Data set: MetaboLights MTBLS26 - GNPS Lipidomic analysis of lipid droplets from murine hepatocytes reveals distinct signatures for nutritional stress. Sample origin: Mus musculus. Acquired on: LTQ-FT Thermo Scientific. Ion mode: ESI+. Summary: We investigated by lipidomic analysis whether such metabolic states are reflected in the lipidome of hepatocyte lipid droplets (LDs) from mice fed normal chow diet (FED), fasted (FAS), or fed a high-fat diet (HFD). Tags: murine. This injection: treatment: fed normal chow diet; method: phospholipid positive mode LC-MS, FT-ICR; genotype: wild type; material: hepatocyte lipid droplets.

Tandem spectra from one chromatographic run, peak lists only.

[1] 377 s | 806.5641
strong (>30%): 788.5490
medium (5-30%): 227.2185 363.3145 392.2334 464.5417 468.2301 481.9565 571.1283 601.3206 603.1432 682.7742 746.0447 761.4149
weak (<5%): 678.0909 777.3636

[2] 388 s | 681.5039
strong (>30%): 228.0766 613.4150 649.5582 663.6064
medium (5-30%): 227.2786 228.9974 305.2806 311.1262 334.4041 339.4052 355.3630 383.2333 410.3586 425.2157 563.4935 574.5458 576.5526 579.4219 582.0978 617.8721 619.4703 658.9565

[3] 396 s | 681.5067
strong (>30%): 228.1419 311.3147 613.4769 649.3604 663.4634
medium (5-30%): 278.7778 381.3159 382.3696 407.2305 408.1979 409.3750 457.5497 468.3189 507.3610 554.8652 574.4479 576.5905 583.5991 596.2296 624.1323 637.0491 664.1474

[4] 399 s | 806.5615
strong (>30%): 788.4424
medium (5-30%): 315.2377 319.3117 479.4075 482.2280 552.3188 646.2314 655.8645 665.5012 721.0521 743.5923 777.3197

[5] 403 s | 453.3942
strong (>30%): 108.9981 123.1015 183.0156 197.0027 435.2817
medium (5-30%): 137.1087 151.0121 165.1488 179.1760

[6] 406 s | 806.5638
strong (>30%): 464.3270 788.4828
medium (5-30%): 563.0518 705.3183 706.8270 735.5038 770.3245 773.8077
weak (<5%): 549.4072

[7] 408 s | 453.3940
strong (>30%): 109.0794 122.9934 182.9729 197.0711
medium (5-30%): 137.0862 151.0331 165.0937 169.0461 179.0525 239.2292 406.9004 435.2697
weak (<5%): 393.0634

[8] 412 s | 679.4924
strong (>30%): 227.1930
medium (5-30%): 184.1661 543.1756 621.4308 629.1697 661.4901 662.1080 667.9778 670.4039
weak (<5%): 185.1009 460.5020 616.6382 620.1808 667.2662

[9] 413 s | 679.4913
strong (>30%): 227.2132 228.1978
medium (5-30%): 315.2335 543.1454 577.0341 603.4622 611.5549 619.4053 621.2344 661.0579 661.6188 662.2567 667.1370
weak (<5%): 161.0468 204.1316 299.1341 314.1335 495.1286 518.2244 574.3214 595.0514 615.2349

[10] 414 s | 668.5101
strong (>30%): 369.2669 395.2342 577.5698
medium (5-30%): 221.1890 227.1614 271.2409 289.1805 331.2457 367.1147 402.4357 549.6987 587.4776 602.3203 605.3321 609.2877 623.4958 648.7156 650.3460 651.3763
weak (<5%): 313.1027 397.1882 423.4495

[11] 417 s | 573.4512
strong (>30%): 299.1031
medium (5-30%): 317.2771 555.2684

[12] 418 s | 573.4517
strong (>30%): 299.1303
medium (5-30%): 317.1927 555.3654
weak (<5%): 275.1463

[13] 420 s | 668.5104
strong (>30%): 369.2098 395.2896 577.5316 651.4164
medium (5-30%): 163.0937 214.9171 325.3607 331.0944 363.2248 364.3697 407.1405 412.1827 431.4051 549.5547 587.3741 604.0816 605.1816 608.1840 609.5079 622.0841 649.9572 650.5563

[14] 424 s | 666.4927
strong (>30%): 453.3030 648.5168
medium (5-30%): 163.0425 184.0946 315.1970 325.2282 333.1600 347.1066 363.3857 367.3021 369.3391 393.3583 395.3460 486.4901 504.4418 571.6161 575.4973 589.1834 603.2205 621.2103 634.3272 649.3579

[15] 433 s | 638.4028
strong (>30%): 453.3086
medium (5-30%): 183.9479 363.3274 589.1756

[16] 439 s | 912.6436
strong (>30%): 255.3070 315.2049 319.2411 383.2706 407.2527 427.2774 451.2093 471.1487 515.2909
medium (5-30%): 257.1557 271.2119 275.1762 276.9514 283.2058 359.2285 363.2042 403.0072 495.2516 509.1862 537.3752 583.3494 894.5149

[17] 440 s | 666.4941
strong (>30%): 453.3853
medium (5-30%): 177.0585 221.1418 227.2354 237.0823 315.1085 333.2242 347.0934 348.8884 363.3223 367.2747 369.2708 393.2260 395.3621 466.2992 486.4802 504.5027 589.4034 603.2908 621.2834 648.5079 649.4513

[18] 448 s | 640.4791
strong (>30%): 341.3359 367.3046 622.9827 623.5468
medium (5-30%): 190.9227 227.2807 255.2341 283.1193 313.2641 331.2320 365.3610 369.2802 454.4300 455.4815 479.3289 549.6340 577.4916 587.5328 590.2530 591.1955 604.9335 622.3946

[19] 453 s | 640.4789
strong (>30%): 341.2363 367.3551 455.3504 623.3070
medium (5-30%): 144.9949 163.0407 179.0285 265.1391 340.3565 365.2532 369.2312 395.4088 453.3120 547.4767 571.7380 577.5107 580.8090 591.3730 593.7493 605.0952 621.7257 622.4582

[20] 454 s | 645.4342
strong (>30%): 277.1595 391.3057 447.3141 477.3352 571.4698 626.3294 627.4257
medium (5-30%): 221.1449 227.2113 373.1904 389.2481 405.2671 429.3607 449.3378 463.2701 465.3983 505.3560 585.3876 599.1899 603.4169 615.3541 617.4996

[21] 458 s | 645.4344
strong (>30%): 277.1687 447.3299 571.3897 626.3525 627.4749
medium (5-30%): 227.1953 263.1471 371.2366 387.2453 389.1713 391.2384 405.3568 431.3521 449.3119 463.2654 477.3818 505.3317 587.3456 599.3963 613.4112 615.4478 617.4291

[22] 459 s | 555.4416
strong (>30%): 281.1440 299.1149 537.3327
medium (5-30%): 191.1190 217.1132 225.0268 239.1001 257.3055 283.1482 298.1527 317.0924 487.4666 538.1145
weak (<5%): 185.0320 197.2163 229.2056 301.2651

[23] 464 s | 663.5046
strong (>30%): 221.1997 541.2576 601.4821 605.0920 607.3516 627.7344 631.2755 645.4423
medium (5-30%): 186.2245 189.9573 239.1376 290.9540 293.9051 379.2200 381.3229 406.9590 505.4108 535.0488 553.4095 603.5232 617.1406 633.4409

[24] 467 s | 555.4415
strong (>30%): 281.2399 299.1494 537.2603
medium (5-30%): 189.0974 197.0628 211.0747 225.1664 229.1390 239.0869 257.2536 263.1454 280.7009 283.2695 317.1801 538.1467
weak (<5%): 171.0628 185.1582 469.8781

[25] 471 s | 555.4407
strong (>30%): 281.2158 299.1102 537.3455
medium (5-30%): 189.2203 191.1639 211.1495 229.0392 255.1516 257.2052 283.2823 317.1959 538.4569
weak (<5%): 207.1619

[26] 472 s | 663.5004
strong (>30%): 221.0023 551.3616 603.4108 605.3420 645.5097 657.3819
medium (5-30%): 222.2201 227.1377 289.1361 329.4006 493.1826 506.3647 557.0575 570.3170 571.5920 595.5988 600.1636 607.1355 619.4198 624.6823 631.5422 654.4123

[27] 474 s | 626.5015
strong (>30%): 264.1894 446.2889
medium (5-30%): 448.4067 464.3376 465.4261
weak (<5%): 227.2477

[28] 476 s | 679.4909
strong (>30%): 227.1806 603.3632 611.4237 661.3615 662.1097
medium (5-30%): 166.0403 167.0000 185.2284 235.0000 426.4140 516.8182 553.1288 574.4568 615.7767 616.4178 625.5995 647.1409 648.5947
weak (<5%): 161.0909 349.3636 527.5455 667.5455

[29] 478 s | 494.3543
strong (>30%): 349.1704 350.1432
medium (5-30%): 327.1461 328.1837

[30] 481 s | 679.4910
strong (>30%): 227.1714 661.6121
medium (5-30%): 300.1418 331.7791 381.3707 549.9067 610.9998 621.3271 633.1486 649.0123 660.9550
weak (<5%): 299.1405 362.3140 379.2249 636.3130 662.6849
